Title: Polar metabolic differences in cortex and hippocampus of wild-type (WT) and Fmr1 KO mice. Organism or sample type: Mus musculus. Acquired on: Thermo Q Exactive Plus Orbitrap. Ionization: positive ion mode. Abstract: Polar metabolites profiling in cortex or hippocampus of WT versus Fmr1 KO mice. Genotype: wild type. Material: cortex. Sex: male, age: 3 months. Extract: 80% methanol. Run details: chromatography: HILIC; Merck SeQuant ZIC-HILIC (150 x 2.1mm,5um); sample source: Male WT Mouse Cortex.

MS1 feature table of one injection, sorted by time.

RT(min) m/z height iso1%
11.57 765.343 6.1e5 -
11.57 821.997 6.1e5 -
11.57 822.072 5.6e5 -
11.57 672.848 5.1e5 -
11.57 821.811 4.8e5 -
11.57 822.036 4.6e5 -
11.57 652.941 4.6e5 -
11.57 693.812 4.4e5 -
11.57 853.613 4.2e5 -
11.57 821.923 4.0e5 -
11.57 924.662 4.0e5 -
11.57 653.089 3.6e5 -
11.57 696.218 3.5e5 -
11.57 739.232 3.0e5 -
11.57 739.331 2.4e5 -
11.57 716.579 2.2e5 -
11.57 964.822 2.2e5 -
11.57 766.962 1.8e5 -
11.57 276.155 1.7e5 -
11.60 133.097 6.6e5 -
11.60 693.781 6.2e5 -
11.60 739.731 5.5e5 -
11.60 821.960 5.0e5 -
11.60 792.461 4.9e5 -
11.60 887.596 4.8e5 -
11.60 672.758 4.8e5 -
11.60 792.748 4.6e5 -
11.60 693.844 4.3e5 -
11.60 792.534 3.7e5 -
11.60 887.516 3.7e5 -
11.60 742.397 3.5e5 -
11.60 693.876 3.3e5 -
11.60 115.087 2.3e5 -
11.60 887.716 1.8e5 -
11.62 739.999 4.0e5 -
11.62 672.727 3.9e5 -
11.62 768.068 3.8e5 -
11.62 887.757 3.5e5 -
11.62 672.544 3.4e5 -
11.62 718.579 3.1e5 -
